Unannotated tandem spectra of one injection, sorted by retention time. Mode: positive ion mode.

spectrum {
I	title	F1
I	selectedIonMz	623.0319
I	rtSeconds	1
Mass	relative abundance
204.979	166
213.922	146
267.938	148
287.952	176
289.945	289
331.951	188
351.955	144
393.972	317
396.959	154
400.050	138
413.972	228
415.968	232
455.984	457
460.894	148
475.992	158
477.992	591
486.855	140
494.252	134
540.008	1000
545.029	134
558.017	377
623.030	916
}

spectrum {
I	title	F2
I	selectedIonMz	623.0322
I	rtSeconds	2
Mass	relative abundance
247.024	106
269.933	86
290.944	121
291.945	91
332.957	120
333.952	207
393.967	180
414.976	83
418.886	106
455.990	93
474.977	108
475.996	322
477.988	310
478.987	170
524.523	125
540.003	1000
540.081	169
541.009	214
558.017	314
559.035	106
567.073	118
623.031	712
}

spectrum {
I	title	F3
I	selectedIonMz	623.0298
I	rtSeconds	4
Mass	relative abundance
168.000	196
247.925	186
269.939	226
290.930	160
310.998	160
331.951	133
352.034	168
383.171	191
393.753	160
393.966	163
394.973	145
413.979	293
415.972	261
455.987	196
475.993	276
477.988	511
508.934	168
540.004	892
541.018	130
558.018	444
621.459	158
623.030	1000
}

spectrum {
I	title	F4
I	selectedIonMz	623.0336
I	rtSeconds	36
Mass	relative abundance
129.097	130
269.932	108
288.934	117
308.941	106
309.951	123
331.955	134
349.957	115
352.942	115
371.967	95
393.973	130
413.976	255
415.978	149
455.989	267
457.974	136
475.995	250
477.989	282
478.985	129
540.006	1000
541.013	202
558.014	344
593.102	130
623.032	754
}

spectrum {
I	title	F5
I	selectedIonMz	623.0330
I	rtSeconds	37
Mass	relative abundance
125.992	155
168.003	155
287.949	206
291.936	175
331.957	419
338.859	160
352.036	167
353.962	232
393.974	270
395.969	155
398.963	222
413.974	330
415.966	361
454.723	158
455.992	277
475.991	359
477.987	517
478.987	299
540.005	1000
557.321	239
558.010	392
623.028	962
}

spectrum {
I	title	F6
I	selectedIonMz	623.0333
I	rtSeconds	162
Mass	relative abundance
125.993	127
136.066	114
177.910	107
271.945	106
292.919	109
331.955	347
336.950	109
349.962	106
350.967	127
353.951	107
393.970	208
441.289	114
455.992	225
475.995	623
476.217	141
476.991	141
477.984	260
495.990	130
540.009	530
550.957	144
558.016	224
623.032	1000
}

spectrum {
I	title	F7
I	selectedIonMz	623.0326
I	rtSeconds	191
Mass	relative abundance
149.947	153
187.104	149
221.061	156
269.943	156
310.939	165
331.953	189
351.957	149
352.942	149
394.961	156
395.965	222
413.977	224
415.972	165
420.665	189
433.987	158
455.292	156
455.997	182
475.993	163
477.988	413
540.005	977
541.007	250
558.021	318
623.033	1000
}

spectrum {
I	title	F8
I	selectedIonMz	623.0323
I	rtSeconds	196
Mass	relative abundance
185.958	201
188.101	192
219.918	213
226.915	180
269.942	195
308.155	183
311.033	189
319.138	195
331.954	228
378.117	195
393.969	302
413.233	260
414.086	201
455.981	323
475.992	371
476.238	189
477.990	593
521.967	189
540.003	877
558.018	769
573.276	218
623.038	1000
}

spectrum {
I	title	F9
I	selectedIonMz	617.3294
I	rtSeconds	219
Mass	relative abundance
86.059	934
136.077	776
183.147	658
185.165	697
188.960	869
207.019	1000
213.164	790
214.187	803
244.130	829
247.938	737
256.126	750
261.017	684
284.096	908
306.121	724
310.182	684
325.165	737
393.971	671
415.966	658
416.956	816
455.979	737
460.562	737
558.018	803
}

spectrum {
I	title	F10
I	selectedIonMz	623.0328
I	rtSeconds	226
Mass	relative abundance
131.001	121
143.115	115
247.937	114
292.924	115
331.954	114
340.152	121
341.190	119
351.963	171
353.212	121
393.785	119
393.983	114
405.207	158
416.957	126
455.988	160
475.992	233
477.987	163
540.006	442
540.075	114
541.011	190
558.017	256
559.013	249
623.034	1000
}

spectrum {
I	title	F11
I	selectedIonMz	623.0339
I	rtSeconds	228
Mass	relative abundance
103.007	239
123.997	245
214.985	206
232.995	206
265.947	226
268.954	206
276.068	213
388.180	245
393.981	274
405.223	219
413.983	326
415.978	355
428.892	255
455.982	503
475.994	306
477.994	768
540.008	735
541.997	226
558.015	664
559.021	345
620.745	223
623.030	1000
}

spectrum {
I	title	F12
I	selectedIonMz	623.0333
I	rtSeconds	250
Mass	relative abundance
151.010	111
200.023	114
212.916	111
248.918	113
287.943	121
289.950	157
331.855	114
352.945	116
373.959	116
393.972	190
413.980	154
415.977	257
455.991	170
473.077	132
475.995	111
476.993	119
477.993	320
540.008	1000
541.015	198
558.020	217
560.018	119
623.036	714
}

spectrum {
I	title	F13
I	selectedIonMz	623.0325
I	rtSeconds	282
Mass	relative abundance
125.989	184
185.953	137
236.073	133
269.931	214
283.121	139
286.906	137
289.951	133
311.948	160
331.954	154
335.988	129
393.970	299
413.985	166
414.974	137
416.992	224
455.988	529
475.998	168
477.990	176
540.006	1000
558.019	590
559.002	131
559.034	234
623.035	735
}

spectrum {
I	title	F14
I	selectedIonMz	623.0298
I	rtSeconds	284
Mass	relative abundance
103.005	157
105.986	150
120.007	138
204.970	154
232.989	150
243.941	154
248.742	150
278.882	140
285.944	147
315.000	143
331.952	214
333.952	147
351.962	157
393.975	235
415.975	214
455.981	432
475.989	157
477.986	525
540.005	1000
541.281	176
558.010	387
623.032	926
}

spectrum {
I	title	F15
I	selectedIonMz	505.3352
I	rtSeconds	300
Mass	relative abundance
131.004	125
164.918	123
202.106	114
227.131	114
230.182	107
250.961	116
288.971	143
317.032	130
324.989	125
337.236	130
338.204	134
339.226	148
355.098	103
358.112	103
364.824	145
369.238	114
383.117	101
427.206	103
436.189	105
442.999	110
489.337	112
505.334	1000
}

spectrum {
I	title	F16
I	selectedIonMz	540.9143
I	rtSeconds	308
Mass	relative abundance
151.994	118
153.001	137
174.052	106
202.989	130
210.066	177
211.069	187
226.072	112
283.018	115
352.949	1000
353.946	233
354.943	305
355.953	106
377.894	122
379.033	686
379.217	120
380.039	232
381.031	509
381.091	106
382.037	194
442.924	156
538.918	130
540.916	268
}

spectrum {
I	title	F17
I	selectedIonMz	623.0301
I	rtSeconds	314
Mass	relative abundance
123.998	183
125.988	261
165.971	191
204.974	183
250.174	168
288.934	191
289.938	206
311.991	183
347.938	177
393.970	563
415.971	197
437.252	174
456.042	186
475.989	275
477.990	708
478.990	174
490.965	217
527.025	174
540.008	1000
541.009	542
558.014	354
623.031	940
}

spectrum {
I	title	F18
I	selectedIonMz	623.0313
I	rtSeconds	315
Mass	relative abundance
121.997	204
123.003	192
125.996	183
151.010	183
190.982	195
208.974	229
212.976	204
254.925	174
269.936	171
289.302	192
393.968	332
398.949	204
415.972	235
458.018	171
475.996	372
477.987	534
485.124	186
540.002	830
541.016	250
543.596	189
558.017	329
623.038	1000
}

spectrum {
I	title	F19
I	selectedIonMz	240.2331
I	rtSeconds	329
Mass	relative abundance
93.057	69
96.057	89
120.045	96
130.062	187
154.064	92
158.064	149
159.068	1000
160.071	147
162.056	69
166.066	118
167.079	64
168.076	75
170.063	62
172.049	80
172.078	464
177.041	117
180.096	64
183.068	79
184.077	621
185.083	185
186.091	62
199.099	97
}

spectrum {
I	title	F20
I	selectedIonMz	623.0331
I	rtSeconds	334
Mass	relative abundance
123.080	104
149.016	116
204.972	106
248.978	101
306.907	109
329.958	102
331.957	153
349.970	109
371.970	104
393.974	213
413.974	151
443.150	106
455.984	129
475.997	171
477.991	245
540.007	666
541.000	158
558.016	295
560.908	112
616.967	107
621.420	1000
623.031	506
}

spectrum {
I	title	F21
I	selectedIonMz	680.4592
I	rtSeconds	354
Mass	relative abundance
130.109	453
132.988	384
139.078	291
176.130	256
191.860	209
242.075	349
328.748	180
353.197	256
369.761	221
436.043	360
440.717	250
457.891	337
470.340	198
499.281	419
549.064	209
559.962	250
605.217	186
622.023	320
623.020	285
645.057	198
663.079	215
680.460	1000
}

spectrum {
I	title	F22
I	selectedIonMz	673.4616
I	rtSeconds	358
Mass	relative abundance
87.018	85
99.085	73
245.094	61
247.018	70
293.204	49
298.019	52
317.212	56
318.212	52
337.234	59
341.206	742
342.214	61
351.079	57
352.119	63
355.072	50
359.217	1000
360.217	111
360.256	85
361.198	69
372.204	75
373.990	72
377.218	59
491.292	51
}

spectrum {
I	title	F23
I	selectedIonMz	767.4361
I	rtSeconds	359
Mass	relative abundance
95.022	94
116.925	145
143.983	112
269.052	92
281.022	98
303.110	132
337.228	271
338.263	120
344.042	108
410.153	106
451.061	116
452.806	100
453.189	1000
453.254	108
454.190	218
454.864	108
455.157	94
455.555	114
457.182	110
531.297	92
601.151	96
671.079	96
}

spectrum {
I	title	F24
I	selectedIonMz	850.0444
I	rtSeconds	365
Mass	relative abundance
164.987	131
231.118	126
281.135	128
341.205	131
381.986	126
397.367	121
415.203	121
416.229	128
417.223	147
437.191	1000
437.348	128
438.196	154
439.212	126
440.884	119
465.365	124
558.786	135
600.503	119
635.832	159
646.942	128
673.341	131
807.997	185
848.367	121
}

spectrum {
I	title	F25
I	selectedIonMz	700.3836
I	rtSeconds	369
Mass	relative abundance
88.079	77
184.077	79
192.935	94
211.988	83
230.946	79
284.203	91
286.180	1000
287.182	703
288.164	73
288.190	100
288.255	97
288.944	74
340.985	80
437.193	292
438.198	193
439.205	94
441.687	74
445.278	68
549.074	76
571.066	117
573.106	80
645.038	73
}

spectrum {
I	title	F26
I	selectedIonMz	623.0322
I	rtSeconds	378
Mass	relative abundance
117.026	97
268.983	101
277.139	107
288.991	87
297.289	95
310.997	123
311.139	93
331.958	120
393.977	196
395.965	87
411.982	107
413.979	196
415.969	134
416.984	92
451.998	93
475.994	123
477.989	349
478.991	165
540.005	385
558.018	217
584.497	89
623.031	1000
}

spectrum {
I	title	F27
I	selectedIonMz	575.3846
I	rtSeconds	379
Mass	relative abundance
69.068	82
95.010	87
119.960	97
131.008	82
159.066	113
184.978	89
197.099	81
199.891	68
243.144	101
287.206	72
288.195	1000
289.199	213
302.366	90
311.118	84
313.299	77
329.087	85
353.915	72
362.270	100
403.816	87
431.209	69
441.235	84
515.286	72
}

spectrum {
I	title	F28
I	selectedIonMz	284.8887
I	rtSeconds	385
Mass	relative abundance
116.053	213
124.999	200
129.091	291
130.068	313
136.043	296
144.047	244
159.069	943
162.057	1000
172.075	674
173.096	200
175.067	457
176.922	209
177.155	313
186.059	344
186.094	543
188.084	161
188.966	161
200.112	209
200.963	265
226.120	178
268.166	278
270.195	204
}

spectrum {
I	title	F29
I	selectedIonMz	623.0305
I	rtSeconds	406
Mass	relative abundance
214.799	208
226.975	208
289.965	205
311.950	270
369.333	195
392.228	264
393.994	274
395.969	261
413.975	394
415.969	254
455.991	238
457.003	205
475.995	251
477.990	401
490.323	221
539.715	195
540.005	1000
545.010	212
558.011	264
620.958	241
621.427	450
623.035	723
}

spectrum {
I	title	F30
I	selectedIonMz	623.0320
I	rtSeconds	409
Mass	relative abundance
105.984	208
207.981	201
245.007	221
287.957	195
309.944	195
331.957	224
333.955	182
376.431	188
391.974	286
392.024	195
393.968	552
413.971	318
475.989	464
477.992	422
479.981	240
540.008	893
541.005	208
558.020	477
558.998	188
620.359	305
621.493	188
623.035	1000
}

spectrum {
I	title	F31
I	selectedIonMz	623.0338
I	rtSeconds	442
Mass	relative abundance
106.061	259
250.951	239
290.925	263
331.948	313
335.253	247
351.958	399
369.314	251
394.984	296
401.153	267
413.974	535
415.969	292
455.423	255
476.001	267
477.991	263
483.392	317
495.990	247
526.299	267
540.003	798
541.038	288
558.029	469
602.023	251
623.032	1000
}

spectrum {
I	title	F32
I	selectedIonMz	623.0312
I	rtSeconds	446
Mass	relative abundance
112.048	239
184.966	231
245.991	258
319.223	272
331.978	276
351.960	343
354.939	213
378.176	205
387.326	209
455.987	694
457.991	317
475.992	250
477.990	381
501.286	216
540.008	1000
540.093	224
558.016	698
559.019	231
560.007	231
561.694	224
613.066	209
623.031	776
}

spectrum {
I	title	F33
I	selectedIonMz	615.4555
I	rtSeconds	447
Mass	relative abundance
108.042	83
132.102	68
142.897	103
147.108	93
160.113	94
201.177	69
208.130	107
233.229	78
240.997	88
260.994	75
312.785	69
318.339	67
319.225	1000
319.275	80
320.229	224
322.224	74
322.342	77
359.203	90
433.333	65
459.044	75
585.256	71
594.995	91
}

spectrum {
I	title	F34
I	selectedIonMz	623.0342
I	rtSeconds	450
Mass	relative abundance
187.115	161
207.981	151
306.868	151
327.995	156
342.222	161
351.078	151
354.941	175
359.893	151
393.965	202
395.959	148
435.981	183
447.899	175
455.981	277
476.002	250
477.991	159
478.092	156
478.983	223
531.030	175
540.004	930
558.013	298
620.585	210
623.030	1000
}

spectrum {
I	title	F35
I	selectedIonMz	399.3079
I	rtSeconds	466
Mass	relative abundance
93.067	105
111.073	131
137.130	97
137.151	78
184.068	99
189.018	67
199.871	86
202.117	120
226.182	114
238.139	73
289.103	75
292.771	69
298.273	82
315.307	90
340.324	69
340.353	95
343.237	194
344.227	93
353.227	86
355.233	129
379.213	77
399.309	1000
}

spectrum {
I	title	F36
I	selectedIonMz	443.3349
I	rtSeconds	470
Mass	relative abundance
103.104	142
124.125	132
137.098	132
138.891	85
184.951	123
247.081	144
248.984	140
256.820	123
283.258	121
284.262	125
300.288	125
313.000	128
315.184	142
340.326	187
341.324	97
348.933	128
411.135	85
439.746	92
440.417	97
441.352	125
441.411	87
443.334	1000
}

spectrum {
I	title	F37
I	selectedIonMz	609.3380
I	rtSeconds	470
Mass	relative abundance
155.013	83
184.074	75
198.914	74
311.125	68
311.251	62
313.355	59
315.195	103
321.243	75
328.965	100
329.177	83
349.086	80
394.969	59
425.265	59
429.279	62
434.849	75
467.370	80
488.335	61
555.292	59
569.466	59
592.120	65
606.544	69
609.340	1000
}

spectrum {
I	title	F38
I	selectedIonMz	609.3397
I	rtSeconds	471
Mass	relative abundance
96.926	71
103.039	71
164.943	85
168.981	95
184.068	104
248.799	71
258.249	88
264.170	92
302.829	73
314.849	76
319.188	70
339.221	103
340.309	98
347.260	95
373.206	74
381.244	73
460.127	87
469.390	100
480.199	79
561.346	74
583.238	81
609.337	1000
}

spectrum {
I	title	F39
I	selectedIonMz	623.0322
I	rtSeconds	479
Mass	relative abundance
111.046	172
125.993	215
167.998	174
233.171	163
245.109	198
290.921	192
381.915	233
393.973	227
415.968	267
416.975	180
425.215	180
469.323	215
475.990	294
477.987	520
493.995	195
535.166	174
538.001	174
540.004	770
542.007	215
558.012	285
619.439	183
623.031	1000
}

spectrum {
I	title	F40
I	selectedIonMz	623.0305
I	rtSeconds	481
Mass	relative abundance
115.087	228
244.895	215
249.263	182
250.895	166
257.117	175
270.973	225
274.120	169
288.929	185
294.208	175
351.306	215
371.974	169
393.975	169
413.972	240
457.325	197
475.992	268
477.994	222
508.257	191
540.008	1000
541.009	219
558.022	480
621.428	166
623.028	810
}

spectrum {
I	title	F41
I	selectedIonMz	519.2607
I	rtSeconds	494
Mass	relative abundance
97.102	130
104.111	162
140.065	83
165.068	96
184.074	113
194.085	102
199.029	77
251.046	92
264.271	104
299.187	134
307.109	72
308.124	104
326.141	121
336.280	76
343.308	104
364.181	85
377.759	83
419.301	109
477.436	83
516.361	109
517.393	162
519.263	1000
}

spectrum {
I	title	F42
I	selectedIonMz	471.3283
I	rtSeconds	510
Mass	relative abundance
82.947	88
129.138	92
163.075	94
187.074	114
234.195	84
271.061	78
278.856	73
311.296	84
311.335	94
312.293	135
312.350	122
352.906	76
353.265	102
361.196	92
368.346	143
369.356	149
379.275	86
409.022	71
453.342	100
468.449	98
469.319	106
471.326	1000
}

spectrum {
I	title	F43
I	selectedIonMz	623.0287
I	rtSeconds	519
Mass	relative abundance
98.992	216
115.085	192
125.990	219
184.074	373
203.879	205
210.923	205
248.984	195
264.268	202
282.274	315
290.003	199
305.294	209
351.310	226
351.961	236
393.976	226
415.971	442
434.970	226
477.990	329
506.807	236
540.007	1000
558.007	274
602.030	219
623.029	626
}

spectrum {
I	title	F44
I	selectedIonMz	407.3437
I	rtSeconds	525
Mass	relative abundance
98.855	156
122.101	171
168.016	131
184.012	113
184.074	562
234.792	111
245.153	93
250.810	113
256.219	81
264.272	204
265.283	156
291.114	149
313.767	121
347.094	78
351.135	76
353.235	126
363.182	179
363.243	91
364.361	139
390.816	116
405.427	93
407.340	1000
}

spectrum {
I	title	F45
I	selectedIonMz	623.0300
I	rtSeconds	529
Mass	relative abundance
136.918	299
206.984	309
237.216	275
264.269	531
270.992	358
283.034	275
283.268	536
337.265	299
340.294	280
352.275	319
369.310	299
393.982	551
413.975	285
416.898	280
457.976	295
500.552	295
533.190	270
540.002	1000
541.013	415
558.018	440
582.465	295
623.028	792
}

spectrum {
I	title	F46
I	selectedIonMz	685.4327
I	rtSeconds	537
Mass	relative abundance
86.101	166
89.059	111
95.089	113
115.087	320
138.058	113
143.018	143
146.985	122
161.085	163
184.075	331
221.179	150
248.153	113
252.184	120
268.208	118
298.290	159
352.854	122
360.886	125
393.229	111
407.836	120
440.229	136
611.168	129
683.358	143
685.439	1000
}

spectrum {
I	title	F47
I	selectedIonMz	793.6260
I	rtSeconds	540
Mass	relative abundance
97.100	110
131.015	122
164.125	108
179.127	138
184.074	353
192.134	183
206.150	181
221.177	234
236.162	437
237.164	108
239.146	100
248.156	99
249.171	143
250.178	1000
251.225	116
266.173	312
267.210	103
337.228	103
362.306	164
408.311	154
589.554	99
605.543	124
}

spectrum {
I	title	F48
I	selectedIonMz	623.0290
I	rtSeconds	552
Mass	relative abundance
88.073	265
91.056	277
115.087	458
141.069	229
178.998	249
264.073	249
264.268	783
265.272	406
268.915	229
282.277	414
284.286	281
287.961	257
381.300	333
393.972	277
413.979	257
456.002	353
475.991	378
540.006	1000
540.078	245
558.023	421
561.006	233
623.035	586
}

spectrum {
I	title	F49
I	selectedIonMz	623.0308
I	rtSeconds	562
Mass	relative abundance
84.959	251
115.079	255
116.066	255
133.100	243
217.088	235
264.267	926
265.277	375
282.280	235
287.176	235
393.969	305
395.032	292
395.973	255
396.349	239
406.108	239
415.968	399
416.939	239
475.994	428
477.989	321
540.008	1000
620.372	284
621.006	292
623.031	802
}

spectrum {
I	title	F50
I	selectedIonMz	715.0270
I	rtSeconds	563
Mass	relative abundance
117.091	103
175.135	133
184.074	624
186.124	86
215.166	60
233.177	84
268.087	55
282.274	78
291.215	59
338.226	56
339.287	72
350.267	57
371.242	67
465.337	65
521.659	55
573.487	103
574.495	72
575.498	264
575.587	93
576.511	128
577.518	1000
578.523	261
}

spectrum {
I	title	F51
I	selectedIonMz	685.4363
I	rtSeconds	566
Mass	relative abundance
86.097	109
123.117	112
185.070	120
200.121	124
235.209	173
245.225	112
284.279	107
284.818	139
290.138	105
327.300	109
353.246	105
394.250	133
433.237	103
444.246	137
464.970	116
552.325	105
585.275	124
608.336	126
667.513	105
669.590	126
672.360	122
685.432	1000
}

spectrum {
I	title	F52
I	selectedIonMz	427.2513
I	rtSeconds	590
Mass	relative abundance
164.987	717
179.001	1000
180.000	249
180.981	257
194.994	688
196.977	241
197.011	511
198.014	193
198.992	879
199.992	210
210.992	284
213.006	583
214.988	612
215.984	410
229.001	369
233.000	203
247.012	341
247.062	185
263.058	175
265.074	331
281.073	331
427.253	222
}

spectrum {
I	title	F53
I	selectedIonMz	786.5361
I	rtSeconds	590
Mass	relative abundance
87.044	120
99.079	121
117.093	121
118.095	104
124.995	99
157.124	126
163.909	113
175.130	256
184.074	1000
186.123	465
203.128	126
215.147	229
233.188	120
331.211	103
506.332	120
604.406	113
605.552	125
649.539	111
663.445	104
687.610	145
782.569	171
783.571	169
}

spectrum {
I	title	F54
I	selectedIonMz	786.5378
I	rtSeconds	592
Mass	relative abundance
99.085	184
101.096	109
115.079	112
117.093	208
125.070	110
142.862	117
146.982	114
173.122	201
184.074	1000
186.125	363
200.121	131
215.146	165
233.179	159
244.166	152
273.189	116
349.261	133
409.134	114
689.640	130
690.652	142
782.564	158
783.566	187
786.536	166
}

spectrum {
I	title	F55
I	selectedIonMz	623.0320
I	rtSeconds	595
Mass	relative abundance
126.095	262
163.065	262
184.887	262
186.963	290
190.132	262
226.948	266
252.996	262
264.271	793
265.270	357
282.275	401
288.194	373
298.043	266
393.969	555
415.972	234
417.374	230
475.995	341
477.992	286
540.011	699
541.012	234
558.013	373
620.450	345
623.028	1000
}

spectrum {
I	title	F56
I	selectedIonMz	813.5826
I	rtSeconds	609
Mass	relative abundance
117.093	329
184.074	1000
185.078	272
186.124	309
213.167	129
215.146	229
233.178	364
244.165	153
251.175	143
264.264	131
273.190	137
291.215	203
603.400	133
629.532	131
634.608	393
635.617	157
675.626	188
795.545	133
796.658	280
797.663	223
810.608	155
811.590	174
}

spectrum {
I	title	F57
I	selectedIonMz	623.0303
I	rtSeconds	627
Mass	relative abundance
81.069	171
226.957	192
243.286	192
264.268	598
282.274	311
306.016	226
309.230	201
349.282	223
351.302	183
409.294	201
454.405	168
467.000	174
511.249	180
540.028	171
575.601	162
577.453	201
588.607	165
604.607	238
606.239	165
620.367	226
620.449	186
623.035	1000
}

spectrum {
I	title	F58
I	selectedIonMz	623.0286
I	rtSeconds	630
Mass	relative abundance
250.913	180
264.271	868
265.273	298
269.940	164
282.278	237
294.973	177
354.930	180
369.968	151
372.952	153
393.971	231
415.973	159
455.993	215
477.991	304
507.357	210
539.999	374
558.016	218
574.386	167
619.371	210
619.581	153
620.371	234
620.432	156
623.030	1000
}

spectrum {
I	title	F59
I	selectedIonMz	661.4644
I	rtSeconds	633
Mass	relative abundance
85.099	91
109.109	133
116.081	86
121.101	89
133.105	95
139.071	91
155.102	107
195.098	134
252.263	86
264.271	334
266.281	98
369.310	89
383.249	112
405.222	250
406.222	117
411.989	89
467.372	115
468.370	93
489.353	293
490.361	88
659.322	88
661.464	1000
}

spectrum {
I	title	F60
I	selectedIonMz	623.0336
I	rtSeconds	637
Mass	relative abundance
116.090	246
218.917	194
264.268	1000
265.281	336
282.281	346
284.300	197
309.279	201
351.955	249
352.992	197
355.337	204
413.975	201
415.976	204
416.967	208
455.998	232
475.996	246
477.989	311
540.007	298
558.036	426
567.323	339
604.596	259
620.376	280
623.037	443
}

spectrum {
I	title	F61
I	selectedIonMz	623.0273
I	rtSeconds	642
Mass	relative abundance
93.067	263
107.087	298
125.995	316
159.081	351
243.993	311
250.249	443
254.107	272
264.269	316
282.286	399
331.968	303
339.341	276
393.975	364
415.974	584
451.397	250
475.990	246
477.988	355
478.976	268
540.007	1000
553.348	254
558.021	487
620.362	320
623.030	1000
}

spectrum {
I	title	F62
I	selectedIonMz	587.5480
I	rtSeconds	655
Mass	relative abundance
79.060	105
109.105	116
118.086	127
140.154	98
177.134	118
284.310	136
286.062	105
301.319	105
310.326	133
311.293	125
372.937	140
427.005	96
487.308	101
497.302	96
527.250	112
541.587	114
554.355	114
555.545	131
584.627	112
585.209	98
585.454	107
587.550	1000
}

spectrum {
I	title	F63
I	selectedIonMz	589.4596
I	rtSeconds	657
Mass	relative abundance
82.077	105
90.975	128
93.071	118
104.998	95
175.137	124
195.097	140
197.149	95
274.172	132
283.268	148
300.785	99
327.236	191
339.104	99
353.228	154
369.269	99
389.250	116
449.305	105
473.146	99
519.496	97
548.995	103
572.368	97
586.458	110
587.547	1000
}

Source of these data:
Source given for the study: Homo sapiens
MS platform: maXis
Study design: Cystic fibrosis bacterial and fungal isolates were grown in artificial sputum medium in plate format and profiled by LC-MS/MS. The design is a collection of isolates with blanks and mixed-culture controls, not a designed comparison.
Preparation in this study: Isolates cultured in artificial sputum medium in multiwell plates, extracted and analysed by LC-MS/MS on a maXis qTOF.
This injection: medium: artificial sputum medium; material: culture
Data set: CF Strains ASM Media
Tags: Cystic Fibrosis, isolates, pathogen
